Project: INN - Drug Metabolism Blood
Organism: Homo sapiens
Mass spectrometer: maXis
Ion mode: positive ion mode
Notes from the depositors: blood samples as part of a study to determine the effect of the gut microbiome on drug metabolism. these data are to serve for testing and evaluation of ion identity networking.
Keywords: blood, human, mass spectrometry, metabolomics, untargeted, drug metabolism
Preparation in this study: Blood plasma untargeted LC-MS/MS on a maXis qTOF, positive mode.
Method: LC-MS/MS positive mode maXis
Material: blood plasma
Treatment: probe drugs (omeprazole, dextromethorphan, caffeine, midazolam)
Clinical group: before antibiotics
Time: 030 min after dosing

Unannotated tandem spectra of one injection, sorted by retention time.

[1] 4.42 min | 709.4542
big peaks (above 30% of base peak) at m/z 709.4527.
mid-size peaks (5-30%) at m/z 81.0366; 89.0589; 131.0739; 145.0842; 147.1015; 216.1372; 234.1262; 245.1586; 352.1241; 359.0342; 375.2206; 395.2795; 442.3123; 468.3383; 493.6518; 531.3713; 584.6009; 618.1811; 656.4659; 659.9576; 679.0066.

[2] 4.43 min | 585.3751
big peaks (above 30% of base peak) at m/z 297.1230; 583.2490; 585.3746.
mid-size peaks (5-30%) at m/z 89.0615; 103.0732; 105.0714; 147.1007; 158.9888; 201.1314; 205.1452; 229.1441; 247.1535; 300.1254; 355.2754; 413.0539; 439.1031; 457.3385; 481.3195; 541.0281; 552.0831; 559.3510; 582.3716.

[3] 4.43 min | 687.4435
big peaks (above 30% of base peak) at m/z 687.4404.
mid-size peaks (5-30%) at m/z 82.0271; 129.0902; 147.1002; 153.9267; 197.0915; 310.1365; 328.1090; 343.2134; 344.2279; 506.2832; 506.9875; 519.2861; 532.4744; 553.7834; 560.0009; 573.7570; 579.5807; 620.1539; 646.1743; 684.8882; 685.4630.

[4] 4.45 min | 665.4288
big peaks (above 30% of base peak) at m/z 665.4297.
mid-size peaks (5-30%) at m/z 101.0628; 145.0833; 145.1049; 191.1355; 194.1030; 201.1296; 444.2650; 548.1027; 580.0405; 580.7787; 589.6292.
small peaks (below 5%) at m/z 103.0749; 175.1327; 176.1206; 220.1648; 486.2075; 514.5530; 526.6694; 564.2281; 581.8919; 656.4238.

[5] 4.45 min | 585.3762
big peaks (above 30% of base peak) at m/z 583.2532; 585.3743.
mid-size peaks (5-30%) at m/z 133.0856; 187.1012; 203.1622; 237.0757; 256.9783; 265.1584; 284.8136; 297.1203; 299.1353; 332.8469; 339.2248; 367.2766; 371.1561; 510.3022; 571.3223; 576.7075; 578.2712; 582.2411; 583.3199; 583.3867.

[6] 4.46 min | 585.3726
big peaks (above 30% of base peak) at m/z 583.2538; 585.3754.
mid-size peaks (5-30%) at m/z 115.0744; 117.0931; 136.0494; 188.1648; 189.1557; 284.8355; 327.3429; 331.1747; 380.8964; 439.1171; 464.2441; 475.7307; 492.6968; 501.8267; 516.3190; 519.9600; 559.2778; 566.8070; 579.7343; 583.3198.

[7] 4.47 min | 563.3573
big peaks (above 30% of base peak) at m/z 563.3589.
mid-size peaks (5-30%) at m/z 87.0448; 87.0828; 101.0580; 145.1014; 194.0072; 308.9036; 347.2187; 359.2018; 363.2009; 402.2990; 499.0211; 516.1482; 526.8234.
small peaks (below 5%) at m/z 103.0763; 263.1993; 324.2367; 388.1195; 418.2496; 423.6721; 533.3293; 545.3270.

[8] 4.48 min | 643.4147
big peaks (above 30% of base peak) at m/z 643.4103.
mid-size peaks (5-30%) at m/z 89.0572; 187.1168; 194.1275; 198.1363; 209.1310; 231.1443; 283.1516; 293.1752; 322.2755; 355.0240; 360.0001; 445.7925; 458.9464; 481.2497; 507.8810; 519.1512; 538.9942; 581.2413; 590.5388; 591.8804; 623.3965.

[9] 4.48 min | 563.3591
big peaks (above 30% of base peak) at m/z 563.3524.
mid-size peaks (5-30%) at m/z 145.1268; 154.9454; 217.1662; 240.0567; 317.8265; 335.1974; 350.7943; 353.2378; 390.2602; 451.3781; 454.1285; 454.7739; 481.1333; 505.3068; 511.1189; 523.6844; 560.3365.
small peaks (below 5%) at m/z 133.0854; 384.8280; 434.4974; 517.1125.

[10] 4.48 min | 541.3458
big peaks (above 30% of base peak) at m/z 541.3444.
mid-size peaks (5-30%) at m/z 104.1053; 160.1282; 172.1142; 188.0578; 200.0858; 215.1417; 238.8208; 240.0425; 327.2136; 335.1472; 344.7768; 362.9059; 363.2371; 388.2307; 393.1418; 403.0564; 413.0750; 421.8014; 475.5588; 525.5663; 539.3325.

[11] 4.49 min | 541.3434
big peaks (above 30% of base peak) at m/z 541.3463.
mid-size peaks (5-30%) at m/z 89.0614; 99.0391; 133.0861; 159.1363; 166.0899; 187.1176; 189.1492; 215.1318; 252.7266; 253.2072; 259.1727; 267.1778; 387.2285; 434.6552; 449.6571; 453.4538; 477.7371; 485.2571; 520.1876; 523.2950; 539.3240.

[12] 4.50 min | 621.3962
big peaks (above 30% of base peak) at m/z 621.3983.
mid-size peaks (5-30%) at m/z 147.1026; 172.1148; 200.1363; 220.1530; 226.9302; 253.1567; 269.9466; 287.9483; 291.9377; 331.9508; 361.2747; 363.2784; 371.9663; 455.9953; 465.7923; 477.9849; 492.8675; 539.9992; 558.0320; 603.0177; 618.1793.

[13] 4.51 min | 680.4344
big peaks (above 30% of base peak) at m/z 680.4285.
mid-size peaks (5-30%) at m/z 89.0622; 103.0747; 133.0826; 145.1235; 148.9790; 159.1344; 195.1295; 203.1625; 252.1635; 253.2751; 276.7925; 283.9050; 391.7681; 507.1537; 509.3219; 544.3391; 544.5632; 585.8612; 607.0392; 624.4338; 632.0168.

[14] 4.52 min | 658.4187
big peaks (above 30% of base peak) at m/z 658.4185.
mid-size peaks (5-30%) at m/z 86.0999; 103.0778; 145.1264; 159.0732; 159.1436; 176.9981; 177.1054; 179.1286; 186.1275; 187.1283; 195.1230; 223.1419; 247.8697; 320.2053; 389.2062; 419.2705; 534.7820; 569.7033; 570.1991; 617.1909; 655.4234.

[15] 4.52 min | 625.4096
big peaks (above 30% of base peak) at m/z 622.0315; 623.0336.
mid-size peaks (5-30%) at m/z 540.0045; 622.3959.
small peaks (below 5%) at m/z 131.1071; 171.0990; 181.0518; 186.1240; 198.0772; 201.1096; 204.9772; 248.9819; 290.9425; 311.9476; 351.9573; 450.2103; 477.9950; 551.1899; 558.0182; 559.0128; 621.4188; 623.3754.

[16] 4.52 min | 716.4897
big peaks (above 30% of base peak) at m/z 83.0855; 133.0931; 150.1388; 165.1049; 184.0743; 206.1452; 272.8814; 294.1997; 327.2213; 329.7390; 345.2219; 373.2730; 396.2238; 464.1839; 531.3875; 534.9585; 640.6206; 675.1569; 678.6795; 682.4160; 692.5986; 714.7955.

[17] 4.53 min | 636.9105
big peaks (above 30% of base peak) at m/z 636.9071.
mid-size peaks (5-30%) at m/z 101.0656; 103.0419; 103.0751; 133.0799; 165.1073; 184.9875; 187.1130; 205.1955; 213.1397; 298.1140; 315.1360; 369.2458; 520.7083; 526.7055; 530.1843; 536.9177; 564.3594; 580.3320; 611.3449; 622.3616; 635.3831.

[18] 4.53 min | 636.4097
big peaks (above 30% of base peak) at m/z 636.4061.
mid-size peaks (5-30%) at m/z 98.0683; 131.0899; 143.0203; 145.1262; 157.1045; 169.0841; 177.1141; 191.1173; 203.1657; 225.9958; 266.1811; 290.1947; 321.2449; 446.4757; 611.2103; 625.9091; 634.4266.
small peaks (below 5%) at m/z 89.0599; 533.2287; 603.3789; 621.0488.

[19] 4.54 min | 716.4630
big peaks (above 30% of base peak) at m/z 716.4677.
mid-size peaks (5-30%) at m/z 87.0512; 103.0576; 185.1264; 198.1376; 213.0930; 303.9980; 343.2116; 420.2505; 476.4543; 478.7132; 489.2842; 545.2706; 553.6754; 570.9040; 609.6485; 618.7731; 624.2057; 647.6592; 661.7130; 687.4836; 714.4866.

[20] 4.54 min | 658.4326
big peaks (above 30% of base peak) at m/z 87.0796; 115.9628; 133.0805; 180.1047; 280.1055; 283.0784; 327.1742; 348.7195; 371.7117; 418.2115; 468.9996; 479.8073; 528.1620; 535.6295; 538.1973; 543.2073; 592.8701; 617.1771; 618.2584; 621.4083; 635.9056; 655.9324.

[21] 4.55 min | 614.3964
big peaks (above 30% of base peak) at m/z 614.3920.
mid-size peaks (5-30%) at m/z 87.0438; 101.0975; 103.0790; 129.0934; 147.1032; 160.1467; 187.1134; 205.1477; 251.1548; 263.1905; 297.1212; 327.8026; 351.1911; 352.2475; 423.8577; 432.7643; 477.3063; 480.2077; 527.6959; 599.2462; 612.7000.

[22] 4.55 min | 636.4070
big peaks (above 30% of base peak) at m/z 636.4050.
mid-size peaks (5-30%) at m/z 101.0975; 115.1099; 222.1573; 253.1317; 259.1683; 273.1708; 291.1975; 317.0659; 319.2270; 337.2099; 372.2352; 415.2691; 435.1206; 443.6992; 445.0034; 467.2807; 592.7150; 611.2924; 611.3809; 633.8976; 634.4310.

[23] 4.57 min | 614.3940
big peaks (above 30% of base peak) at m/z 614.3908.
mid-size peaks (5-30%) at m/z 82.0726; 147.1031; 150.1004; 176.1010; 186.1268; 192.1325; 213.1033; 216.1234; 255.1304; 288.1967; 462.2273; 466.7069; 599.2512; 607.1678; 611.3772; 611.9258; 612.0590; 612.8765.
small peaks (below 5%) at m/z 299.1407; 432.0089; 494.1944.

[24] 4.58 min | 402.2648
big peaks (above 30% of base peak) at m/z 402.2683.
mid-size peaks (5-30%) at m/z 158.0983; 159.1048; 160.1046; 172.0490; 177.1638; 192.8770; 231.2115; 241.1874; 260.1570; 272.1940; 282.8271; 287.1405; 287.1887; 300.1948; 313.1966; 318.8071; 319.7934; 356.2571; 357.2549; 365.3052; 367.9983.

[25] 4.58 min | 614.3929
big peaks (above 30% of base peak) at m/z 614.3920.
mid-size peaks (5-30%) at m/z 177.1170; 186.1068; 190.1413; 221.1411; 244.0037; 250.1805; 308.7804; 316.1565; 352.3128; 419.0243; 467.2025; 476.1888; 478.1598; 480.2123; 490.2662; 518.3292; 526.2109; 557.1667; 569.9816; 589.3081; 593.3730.

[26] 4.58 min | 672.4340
big peaks (above 30% of base peak) at m/z 672.4370.
mid-size peaks (5-30%) at m/z 89.0619; 103.0753; 114.9560; 162.9144; 175.1320; 183.0742; 190.9441; 205.1432; 219.7879; 337.2392; 386.0835; 417.2484; 428.3005; 435.3336; 461.9347; 473.3260; 473.6890; 474.3503; 498.7001; 505.6538; 644.7416.

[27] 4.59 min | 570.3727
big peaks (above 30% of base peak) at m/z 570.3702.
mid-size peaks (5-30%) at m/z 86.0683; 101.1001; 117.0917; 123.0788; 159.1416; 187.1132; 222.1506; 261.1736; 284.8723; 331.3838; 357.1937; 365.3213; 433.0297; 460.4794; 472.7728; 484.7007; 504.2506; 529.2707; 534.1819; 567.3586; 568.3320.

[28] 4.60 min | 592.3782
big peaks (above 30% of base peak) at m/z 592.3813.
mid-size peaks (5-30%) at m/z 166.0635; 172.1002; 184.0751; 281.1477; 295.6995; 300.1890; 334.1772; 362.7494; 371.2426; 382.7466; 385.2487; 413.2034; 423.2662; 471.4291; 485.6678; 546.7977; 567.2661; 570.3481; 571.6729; 589.4053; 590.3210.

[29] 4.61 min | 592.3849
big peaks (above 30% of base peak) at m/z 592.3800.
mid-size peaks (5-30%) at m/z 87.0821; 103.0748; 175.0975; 184.8958; 215.1739; 217.1828; 289.1986; 301.1643; 339.8947; 364.0230; 372.2086; 411.1774; 461.2321; 466.2371; 500.7217; 555.8387; 588.8956; 589.8869; 590.4088.
small peaks (below 5%) at m/z 184.0691; 294.2391.

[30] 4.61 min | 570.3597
big peaks (above 30% of base peak) at m/z 570.3643.
mid-size peaks (5-30%) at m/z 99.0848; 101.0626; 147.0648; 147.1021; 163.1491; 173.1361; 266.1747; 308.2717; 331.6931; 337.2142; 410.1870; 416.7365; 419.2426; 440.8394; 501.9851; 519.3127; 526.3268; 530.5460; 551.3333; 567.2949; 567.8618.

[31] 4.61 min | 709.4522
big peaks (above 30% of base peak) at m/z 709.4508.
mid-size peaks (5-30%) at m/z 133.0857; 159.1449; 184.0732; 207.1274; 231.1645; 258.1000; 291.2157; 302.2189; 365.1396; 369.2409; 370.7763; 493.0698; 500.6685; 507.0542; 526.4008; 570.8916; 574.9682; 589.2938; 594.9773; 672.9501; 707.4220.

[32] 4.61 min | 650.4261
big peaks (above 30% of base peak) at m/z 650.4232.
mid-size peaks (5-30%) at m/z 103.0765; 133.0913; 211.9948; 216.1369; 219.1394; 263.1903; 266.1874; 339.1584; 357.1759; 467.8669; 471.3386; 494.0546; 515.1600; 525.1902; 572.2410; 587.9722; 610.3151; 622.0450; 625.9520; 647.2443; 647.4423.

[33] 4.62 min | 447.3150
big peaks (above 30% of base peak) at m/z 255.2100; 273.2195; 447.3135.
mid-size peaks (5-30%) at m/z 99.0444; 147.1177; 149.1323; 159.1173; 161.1332; 163.1160; 181.0722; 229.1921; 251.0026; 253.1974; 256.2108; 257.2163; 271.2059; 274.2245; 276.2222; 299.1584; 401.1747; 410.3000; 445.2997.

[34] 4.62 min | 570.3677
big peaks (above 30% of base peak) at m/z 570.3671.
mid-size peaks (5-30%) at m/z 127.0716; 133.0847; 172.1237; 177.1073; 182.8693; 191.1336; 237.1575; 241.2145; 278.9637; 360.2004; 389.0825; 435.6922; 461.3405; 496.7523; 500.4771; 505.1309; 531.2514; 539.3337; 543.6550; 567.3586; 567.7697.

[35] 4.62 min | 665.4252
big peaks (above 30% of base peak) at m/z 665.4285.
mid-size peaks (5-30%) at m/z 89.0574; 133.0839; 208.1546; 259.2040; 281.1846; 337.2357; 349.1274; 363.8047; 392.7930; 395.3218; 426.7938; 436.7167; 485.3152; 529.2962; 576.4120; 585.7490; 597.6521; 607.7266; 622.0375; 623.1230; 636.8794.

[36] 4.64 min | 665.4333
big peaks (above 30% of base peak) at m/z 665.4265.
mid-size peaks (5-30%) at m/z 103.0815; 129.0964; 133.0892; 160.1313; 194.1265; 217.0403; 231.1617; 237.1084; 270.1333; 401.2558; 504.1419; 548.1982; 574.8908; 587.3203; 588.2578; 588.6297; 620.2251; 621.3929; 628.4106; 662.3915; 662.4863.

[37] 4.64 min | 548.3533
big peaks (above 30% of base peak) at m/z 548.3547.
mid-size peaks (5-30%) at m/z 87.0493; 87.0805; 89.0592; 101.0972; 125.0981; 204.1339; 230.8760; 251.1130; 292.2254; 318.1659; 324.8067; 417.1573; 445.6765; 450.2370; 462.3987; 497.7727; 505.2171; 512.3818; 525.8324; 545.0093; 546.3673.

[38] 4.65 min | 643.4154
big peaks (above 30% of base peak) at m/z 643.4116.
mid-size peaks (5-30%) at m/z 89.0628; 133.0875; 145.1246; 172.0952; 204.1748; 205.1418; 244.9054; 247.1591; 249.1577; 275.8428; 337.2260; 391.2903; 414.4392; 476.3544; 493.0110; 558.8275; 559.1173; 562.9858; 624.8613; 640.9764; 641.4209.

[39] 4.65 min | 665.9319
big peaks (above 30% of base peak) at m/z 665.9247.
mid-size peaks (5-30%) at m/z 102.0571; 147.1039; 193.1327; 215.1515; 243.1309; 345.1614; 431.6545; 443.7708; 448.1864; 506.8444; 535.9064; 540.6332; 603.1864; 613.5867; 620.6659; 624.2479; 626.9471; 630.1949; 633.4502; 662.9333; 663.9404.

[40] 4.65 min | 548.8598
big peaks (above 30% of base peak) at m/z 101.0965; 103.0775; 113.0956; 131.0709; 152.0815; 174.1266; 187.1465; 280.2354; 333.8988; 360.2969; 399.6895; 408.7497; 410.3170; 426.3417; 449.0516; 458.0621; 469.7793; 507.2823; 525.7459; 546.3484; 546.4582; 547.3586.

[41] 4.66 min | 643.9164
big peaks (above 30% of base peak) at m/z 643.9133.
mid-size peaks (5-30%) at m/z 87.0454; 105.0809; 115.1130; 143.1080; 147.1044; 179.1190; 186.1073; 186.1308; 191.1324; 243.1152; 255.1405; 317.2178; 335.1342; 365.2592; 375.7076; 380.1559; 435.6973; 443.0069; 489.8548; 549.3649; 606.6102.

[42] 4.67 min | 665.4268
big peaks (above 30% of base peak) at m/z 665.4291.
mid-size peaks (5-30%) at m/z 89.0618; 101.1008; 133.0849; 160.0945; 177.0572; 257.0846; 375.2016; 482.8689; 498.9416; 499.8013; 534.1206; 622.0011.
small peaks (below 5%) at m/z 190.9021; 207.0968; 252.9747; 314.0881; 330.2879; 357.0873; 374.2189; 420.4154; 662.4196.

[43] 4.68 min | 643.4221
big peaks (above 30% of base peak) at m/z 643.4142.
mid-size peaks (5-30%) at m/z 87.0446; 103.0762; 311.6998; 425.2720.
small peaks (below 5%) at m/z 89.0595; 115.1092; 133.0848; 145.1103; 181.0467; 186.0183; 272.1792; 307.2239; 316.7741; 327.0728; 334.8853; 354.1982; 409.3195; 425.4103; 461.1295; 537.1202; 572.4572.

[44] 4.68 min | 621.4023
big peaks (above 30% of base peak) at m/z 540.0073; 621.4020.
mid-size peaks (5-30%) at m/z 87.0786; 131.0843; 133.1076; 138.0997; 147.1209; 243.2218; 244.1592; 249.9411; 256.0780; 361.2748; 373.9900; 413.9765; 423.0520; 477.9969; 481.2093; 489.2831; 548.3483; 600.2556; 618.3336; 619.0500.

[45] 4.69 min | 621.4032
big peaks (above 30% of base peak) at m/z 621.3989.
mid-size peaks (5-30%) at m/z 167.9464; 179.0957; 184.0695; 203.1888; 227.9290; 230.9306; 245.1553; 287.9545; 289.9729; 361.2711; 362.2748; 384.2576; 455.9871; 477.9964; 540.0032; 557.6927; 558.0533; 618.1776; 619.3763; 619.4350; 619.7048.

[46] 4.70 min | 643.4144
big peaks (above 30% of base peak) at m/z 643.4114.
mid-size peaks (5-30%) at m/z 89.0594; 199.0214; 214.1442; 224.1572; 450.9598; 465.2335; 567.8946; 577.1088; 585.1439; 606.3238.
small peaks (below 5%) at m/z 145.1195; 233.1733; 311.2041; 319.2378; 412.0224; 463.2183; 529.5394; 583.2292; 594.1864; 596.7967; 637.1136.

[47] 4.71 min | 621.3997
big peaks (above 30% of base peak) at m/z 621.4042.
mid-size peaks (5-30%) at m/z 133.0871; 156.0211; 184.0790; 210.9154; 227.9285; 228.9087; 236.1530; 269.9383; 271.2537; 290.9280; 361.2671; 363.2608; 415.9790; 455.9757; 465.2292; 475.9906; 477.9960; 481.5673; 540.0023; 558.0222; 619.4318.

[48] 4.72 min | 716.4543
big peaks (above 30% of base peak) at m/z 716.4575.
mid-size peaks (5-30%) at m/z 126.0872; 130.0507; 164.1113; 177.1099; 325.1059; 347.1881; 351.2364; 457.2293; 479.3254; 486.1067; 487.2897; 523.7729; 538.7798; 573.2897; 629.6603; 677.6956; 680.4410; 689.8897; 694.4589; 708.7180; 714.4797.

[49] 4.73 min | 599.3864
big peaks (above 30% of base peak) at m/z 599.3875.
mid-size peaks (5-30%) at m/z 103.0685; 144.9883; 185.0156; 219.0699; 237.1382; 279.1813; 283.2773; 301.0773; 313.1531; 337.2823; 338.2841; 442.2402; 493.1450; 515.1707; 516.2568; 518.8319; 541.2051; 555.1254; 591.8597; 596.3229; 597.3715.

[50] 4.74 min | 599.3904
big peaks (above 30% of base peak) at m/z 599.3875.
mid-size peaks (5-30%) at m/z 133.0834; 147.0987; 159.1348; 227.1494; 253.2651; 299.1368; 300.1930; 313.1682; 373.2134; 410.9403; 452.0500; 469.2637; 511.2308; 517.4753; 530.5165; 539.1792; 573.2993; 596.3685; 597.3411; 597.3991.
small peaks (below 5%) at m/z 215.1437.

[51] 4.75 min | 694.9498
big peaks (above 30% of base peak) at m/z 694.9442.
mid-size peaks (5-30%) at m/z 103.0724; 133.0873; 147.0994; 199.1481; 213.0446; 230.1557; 307.1148; 334.1199; 380.2076; 381.1216; 403.2739; 423.2765; 472.7257; 482.8722; 517.2889; 522.3192; 602.8607; 668.4784; 690.7766; 693.3178; 693.4143.

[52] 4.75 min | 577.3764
big peaks (above 30% of base peak) at m/z 577.3735.
mid-size peaks (5-30%) at m/z 89.0594; 103.0734; 133.9918; 155.9886; 159.1382; 204.1644; 251.1151; 261.2216; 293.1903; 303.0569; 317.2159; 353.2292; 370.2788; 399.3142; 466.2221; 469.2111; 488.7360; 493.3381; 531.6635; 574.8835; 575.3916.

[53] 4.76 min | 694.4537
big peaks (above 30% of base peak) at m/z 694.4466.
mid-size peaks (5-30%) at m/z 125.0387; 140.9982; 167.1038; 191.1290; 297.1894; 303.7004; 310.2083; 379.1964; 387.1859; 517.2883; 519.2802; 574.9326; 577.3467; 671.2297; 691.9794.
small peaks (below 5%) at m/z 173.1616; 200.1402; 292.2625; 298.1383; 489.4852; 610.0967.

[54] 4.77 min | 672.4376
big peaks (above 30% of base peak) at m/z 672.4302.
mid-size peaks (5-30%) at m/z 101.0590; 101.0812; 130.9660; 138.0990; 153.0916; 184.0740; 228.1035; 239.2338; 276.1653; 288.1763; 320.0993; 371.2304; 416.9465; 461.6887; 503.3322; 544.2872; 558.6495; 579.3885; 627.2382; 669.9634; 670.4617.

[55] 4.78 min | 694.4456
big peaks (above 30% of base peak) at m/z 694.4471.
mid-size peaks (5-30%) at m/z 89.0608; 133.0521; 133.0891; 186.0824; 245.1279; 276.1754; 302.8118; 325.1279; 332.1241; 420.7980; 449.3004; 501.8023; 517.2849; 551.3336; 616.8863; 619.0680; 659.3350; 660.2258; 691.9496; 692.4485; 692.5876.

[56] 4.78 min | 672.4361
big peaks (above 30% of base peak) at m/z 672.4351.
mid-size peaks (5-30%) at m/z 148.1050; 159.1425; 184.0724; 378.9187; 417.2684; 453.7649; 479.5238; 497.8969; 524.6096; 598.7829; 622.5551.
small peaks (below 5%) at m/z 147.1064; 171.1157; 223.1590; 252.1668; 325.2080; 337.1460; 340.2034; 499.3009; 609.5887; 669.9637.

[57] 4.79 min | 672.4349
big peaks (above 30% of base peak) at m/z 672.4356.
mid-size peaks (5-30%) at m/z 133.0868; 186.1292; 193.1359; 343.2178; 439.3306; 598.1392; 669.9663.
small peaks (below 5%) at m/z 117.0922; 159.1401; 237.1544; 315.7698; 361.1407; 442.3256; 487.3276; 540.8140; 567.1366; 608.9863; 635.9061; 658.4072; 660.2031; 670.3359.

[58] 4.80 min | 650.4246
big peaks (above 30% of base peak) at m/z 650.4236.
mid-size peaks (5-30%) at m/z 85.0634; 147.1067; 159.1385; 215.1510; 235.0748; 238.1445; 259.1779; 283.1732; 328.2138; 332.8376; 351.1518; 351.2607; 398.2523; 439.3797; 513.3410; 592.7047; 594.8283; 620.8252; 647.4153; 647.9134; 648.5871.

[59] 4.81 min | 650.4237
big peaks (above 30% of base peak) at m/z 650.4221.
mid-size peaks (5-30%) at m/z 159.1383; 182.0629; 191.1281; 203.1703; 205.1468; 289.0441; 293.7129; 298.1996; 325.2044; 337.2365; 411.2844; 413.2600; 439.2805; 526.7285; 533.3144; 535.3651; 568.0065; 574.1180; 629.1982; 645.8112; 647.9521.

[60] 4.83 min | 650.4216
big peaks (above 30% of base peak) at m/z 650.4145.
mid-size peaks (5-30%) at m/z 141.0883; 188.9934; 209.1307; 282.2805; 295.2295; 309.1487; 343.0129; 387.2878; 408.7896; 428.0619; 439.2617; 481.3234; 493.0987; 497.3691; 526.4448; 537.4295; 608.2880; 612.3489; 625.7278; 647.9459; 648.3984.

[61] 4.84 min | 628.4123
big peaks (above 30% of base peak) at m/z 628.4056.
mid-size peaks (5-30%) at m/z 159.1359; 162.9060; 237.0059; 298.8142; 321.2166; 335.1602; 347.2076; 350.2390; 404.0196; 417.1377; 424.0987; 487.2563; 534.9102; 544.7043; 573.7020; 575.6636; 611.4249; 613.3380; 625.7714; 625.9274; 626.4234.

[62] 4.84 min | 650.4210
big peaks (above 30% of base peak) at m/z 650.4188.
mid-size peaks (5-30%) at m/z 181.0289; 200.1310; 217.0968; 245.1897; 309.8835; 319.2350; 383.0101; 417.2397; 466.8604; 477.2765; 520.5601; 577.5051; 595.3823; 608.6884; 617.2608; 618.0452; 626.7226; 632.6919; 647.3833; 647.4407; 647.9426.

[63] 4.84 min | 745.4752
big peaks (above 30% of base peak) at m/z 184.0753; 745.4767.
mid-size peaks (5-30%) at m/z 89.0576; 175.1322; 189.1506; 218.1825; 245.1866; 279.1769; 332.9699; 417.8069; 462.0928; 463.8478; 487.2578; 505.3018; 566.4557; 590.0544; 617.3685; 681.5129; 693.9589; 730.1561; 741.4909; 742.5893.
